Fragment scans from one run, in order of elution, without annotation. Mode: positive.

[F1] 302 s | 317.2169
strong (>30%): 299.2054 300.2076
medium (5-30%): 301.2113 135.1152 149.0599 229.1160 217.1912 281.1935 127.1095 161.1292

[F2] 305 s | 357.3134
strong (>30%): 357.3107
medium (5-30%): 294.2792 295.2857 163.0760 115.0844 147.1114
weak (<5%): 323.3282 286.0258 131.0897 324.1939

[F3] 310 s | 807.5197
strong (>30%): 393.3095 335.3061
medium (5-30%): 393.2202 437.1932 394.3101 290.2455 131.0851 125.0957 434.1811 126.0514

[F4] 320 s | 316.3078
strong (>30%): 301.2193 149.0590
medium (5-30%): 105.0326 150.0601 273.2267 296.2924 252.2767 147.1172
weak (<5%): 193.1862 111.1116

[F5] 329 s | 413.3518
strong (>30%): 413.3485
medium (5-30%): 290.6947 391.1268 302.0576 147.1148 323.1171 337.0811 396.3181 179.1451 189.0351

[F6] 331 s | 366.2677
strong (>30%): 366.2638
medium (5-30%): 348.2545 158.0808 349.2559 144.1000 173.1346 207.1300 112.0772 137.1355 216.1273

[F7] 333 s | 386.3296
strong (>30%): 386.3266 327.2573
medium (5-30%): 341.1321 194.1243 314.1214 349.2794 129.0920 261.0648 261.1515 195.1340

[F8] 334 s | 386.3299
strong (>30%): 386.3259
medium (5-30%): 327.2549 107.0874 370.2440 377.1465 135.0805 215.1056 137.0983 123.1157 180.0245

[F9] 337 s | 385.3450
strong (>30%): 385.3425
medium (5-30%): 322.3093 323.3128
weak (<5%): 147.1123 130.0839 383.3339 112.0715 126.0671 129.0988 156.9911

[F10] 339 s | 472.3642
strong (>30%): 472.3605
medium (5-30%): 236.1505 454.3524 277.1470 455.3622
weak (<5%): 162.1075 114.9480 103.0343 119.0705 129.0716

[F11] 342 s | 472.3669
strong (>30%): 472.3627
medium (5-30%): 236.1469 189.0963 237.1466 277.1446 454.3499 319.1839 235.0401 162.1064
weak (<5%): 469.3760

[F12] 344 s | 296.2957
strong (>30%): 296.2939
medium (5-30%): 257.2468 255.2322 294.2105 109.1021 258.2518 155.1456 128.9790 195.1765
weak (<5%): 150.1374

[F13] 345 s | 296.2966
strong (>30%): 296.2954
medium (5-30%): 257.2471 237.2194 217.1965 163.1485 211.0687 271.1068 255.2308 171.1834 103.0807

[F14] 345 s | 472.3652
strong (>30%): 472.3637
medium (5-30%): 236.1493 454.3546
weak (<5%): 455.3565 172.1149 248.7401 109.1007 116.0548 311.1964 277.1409

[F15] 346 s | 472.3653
strong (>30%): 472.3642
medium (5-30%): 236.1504 454.3561 470.3664
weak (<5%): 113.1011 122.1009 277.1548 293.1750 351.2740 367.2357

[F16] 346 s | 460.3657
strong (>30%): 460.3613
medium (5-30%): 236.1466 458.2972 442.3567 378.6618 99.0812 107.0545 189.0900 191.0536 445.3007

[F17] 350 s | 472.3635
strong (>30%): 472.3636
medium (5-30%): 236.1479 470.3408 277.1447 129.0423 125.0891 237.1548 189.0957 102.0566 105.0541

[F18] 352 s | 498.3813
strong (>30%): 498.3762
medium (5-30%): 236.1509 237.1511 191.0809 167.1161 315.1562 168.1509 218.1547 213.1273 225.1041

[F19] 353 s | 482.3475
strong (>30%): 482.3444
medium (5-30%): 479.2630 395.2834 161.0980 278.0926 148.0763 124.9779 191.1497 127.0670 315.1088

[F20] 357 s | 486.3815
strong (>30%): 486.3784
medium (5-30%): 236.1469 255.2350 468.3631 469.3540
weak (<5%): 107.0850 143.1059 303.0886 99.0238 89.0632

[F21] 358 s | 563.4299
strong (>30%): 293.2105 291.1936 561.3375
medium (5-30%): 292.1966 295.2211 294.2119 471.2775 173.9885 160.1179 228.0729

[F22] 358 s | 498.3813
strong (>30%): 498.3783
medium (5-30%): 480.3666 236.1465 481.3745 163.1180 144.1007 174.1433 151.9970 173.0954 189.1647

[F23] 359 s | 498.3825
strong (>30%): 498.3796
medium (5-30%): 236.1499 480.3730 237.1524 125.0980 481.3654
weak (<5%): 233.1148 364.3116 107.0504 281.8016

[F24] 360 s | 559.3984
strong (>30%): 291.1919
medium (5-30%): 292.1953 293.2046 343.1889 471.2733 540.3661 371.2049 365.2056 557.2916 368.2231

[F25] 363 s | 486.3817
strong (>30%): 486.3765
medium (5-30%): 105.0353 359.1982 141.1135 236.1484 184.1558 123.1156 453.3155 237.1631 338.1584

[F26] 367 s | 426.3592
strong (>30%): 426.3590
medium (5-30%): 295.1586 365.1428 107.0523 218.0078 295.2002 311.1121 146.9654 105.0683 129.0741

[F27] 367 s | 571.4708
strong (>30%): 286.2368 287.2435
medium (5-30%): 211.2054 259.1439 293.2008 111.0446 121.1032 136.1222 510.9807 135.0827

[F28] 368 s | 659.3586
strong (>30%): 365.1377 366.1392
medium (5-30%): 317.2073 367.1324 325.2220 198.0048 295.2275 391.2527 149.0527 657.3996

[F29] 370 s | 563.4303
strong (>30%): 293.2093 561.3426
medium (5-30%): 294.2129 329.2083 291.1900 429.2679 343.2117 295.2096 330.2154 363.2140

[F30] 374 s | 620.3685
strong (>30%): 620.3635
medium (5-30%): 321.2383 319.2259 337.1894 522.2865 351.1914 362.2255 341.2460 95.0890 245.1533

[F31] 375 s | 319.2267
strong (>30%): 319.2236
medium (5-30%): 317.2075
weak (<5%): 302.2201 281.2477 275.1526 246.2253 205.2002 109.0965 262.2287 300.2586

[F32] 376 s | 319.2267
strong (>30%): 319.2234
medium (5-30%): 299.0605 317.2088 195.0366 208.9969 301.1370 159.1056
weak (<5%): 123.0826 247.1590 281.1977

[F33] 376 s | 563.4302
strong (>30%): 293.2090
medium (5-30%): 294.2133 561.3383 149.0223 291.1911
weak (<5%): 292.1942 279.1621 295.2161 368.1695 341.2150

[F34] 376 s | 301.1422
strong (>30%): 301.1395
medium (5-30%): 267.0049 285.2421 299.0614 225.0430 267.2440 137.1285 283.0264 209.0046 101.0980

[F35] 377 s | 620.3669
strong (>30%): 620.3625
medium (5-30%): 349.1441 101.0597 321.2333 319.2236 522.2880 301.1361 320.2309 323.2164 104.0681

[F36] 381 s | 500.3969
strong (>30%): 500.3958
medium (5-30%): 236.1520 482.3808
weak (<5%): 121.0998 131.0670 341.2848 341.2114 219.1336 335.1495 459.9519

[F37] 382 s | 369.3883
strong (>30%): 369.3840
medium (5-30%): 324.3250 325.3253
weak (<5%): 227.1281 169.0622 231.2122 305.1897 337.2785 352.3477 310.2571

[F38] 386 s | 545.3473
strong (>30%): 545.3451 343.2224
medium (5-30%): 529.3761 543.3263 344.2250 471.3291 469.3006 403.2244 342.2173 530.3798

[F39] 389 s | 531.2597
strong (>30%): 531.2561
medium (5-30%): 529.3485 357.2929 413.2578 233.1537
weak (<5%): 287.1954 283.1525 427.3012 452.4038 528.3348

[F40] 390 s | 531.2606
strong (>30%): 531.2563
medium (5-30%): 529.3511 301.1701
weak (<5%): 471.3157 233.1498 247.1307 248.1329 142.9389 452.3971 383.2724

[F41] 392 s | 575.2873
strong (>30%): 575.2834
medium (5-30%): 455.3376 496.4239 151.0319 471.3305 142.9377
weak (<5%): 495.3210 280.1104 573.3865 214.0337

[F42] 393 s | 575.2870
strong (>30%): 575.2831
medium (5-30%): 142.9363 280.1174 494.3070
weak (<5%): 537.3396 572.3829 455.3407 321.2377 456.3333 496.4088

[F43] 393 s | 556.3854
strong (>30%): 473.3445 474.3482
medium (5-30%): 109.0653 109.1028 143.1044 193.1503 121.1023 125.0967 145.1024 343.2253

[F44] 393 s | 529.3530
strong (>30%): 529.3498 247.1304
medium (5-30%): 527.3293 133.0867 370.2480 288.2031 471.2951 97.1022 287.1965 265.1614

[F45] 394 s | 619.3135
strong (>30%): 619.3102
medium (5-30%): 499.3596 142.9378 319.2177
weak (<5%): 239.0854 515.3528 321.2408 309.1235 522.2941 109.0674

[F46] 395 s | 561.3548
strong (>30%): 293.2073 343.2216 325.2170 342.2177 217.1199
medium (5-30%): 329.2026 357.2446 344.2301 429.2507 337.1561

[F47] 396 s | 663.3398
strong (>30%): 663.3362
medium (5-30%): 543.3857 562.3998 544.3887 142.9386 141.1136 363.2609 315.1879 176.9883 337.2072

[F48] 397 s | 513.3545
strong (>30%): 513.3539
medium (5-30%): 511.3410 495.3840 505.8565 113.1369 329.2113 398.2628 259.1674 416.3352 451.3222

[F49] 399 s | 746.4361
strong (>30%): 649.4511 650.4526
medium (5-30%): 651.4512 141.1173 436.3173 492.3897 542.2575 135.1336 299.0419 415.2446

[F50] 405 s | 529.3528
strong (>30%): 529.3481
medium (5-30%): 509.4013 510.4043 471.3046 512.3434 527.3365 328.2035 301.1801 327.1985 395.2499

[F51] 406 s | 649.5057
strong (>30%): 321.2401 351.2492
medium (5-30%): 322.2412 322.2698 352.2524 319.2263
weak (<5%): 348.2415 323.2711 348.7393 350.2670

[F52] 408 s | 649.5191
strong (>30%): 336.2508
medium (5-30%): 337.2533 335.2545
weak (<5%): 321.2406 338.2589 351.2465 339.2503 333.2398 647.4303 141.1120

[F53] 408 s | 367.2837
strong (>30%): 367.2812 365.1340
medium (5-30%): 321.1976 352.2134 119.0098 177.0915 126.9639 311.1824 324.3249 347.1979

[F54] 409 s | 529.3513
strong (>30%): 529.3514
medium (5-30%): 453.2979 247.1313 527.3436 511.3419 411.2848 509.4050 291.1643 454.2986 309.1782

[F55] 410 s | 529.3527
strong (>30%): 529.3491 453.2987 275.1991
medium (5-30%): 411.2897 511.3313 509.4038 247.1286 455.3146 413.2618 454.3004

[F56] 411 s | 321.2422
strong (>30%): 321.2391
medium (5-30%): 319.2244 315.1871 305.2549 167.1187 228.1660 191.1331 119.0792 186.1362 233.1876

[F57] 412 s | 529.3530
strong (>30%): 529.3471 397.2701
medium (5-30%): 398.2753 527.3351 327.2017 526.4316 286.1836 454.3005 247.1295 511.3289

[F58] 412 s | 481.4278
strong (>30%): 241.2150 223.2054 465.3788 224.2078 283.1736
medium (5-30%): 205.1949 135.1154 399.3062 153.1282 206.2010

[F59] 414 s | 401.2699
strong (>30%): 401.2688 399.3059 281.2513 303.1855
medium (5-30%): 289.2547 105.0344 267.1646 109.1027 237.2105 247.1714

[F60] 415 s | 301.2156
strong (>30%): 301.2148
medium (5-30%): 258.2514 235.2098 119.0813 217.1980 257.2130 218.1986 150.1373 275.2054 239.1944

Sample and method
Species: Homo sapiens
Acquired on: maXis
Run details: material: skin swab
Title: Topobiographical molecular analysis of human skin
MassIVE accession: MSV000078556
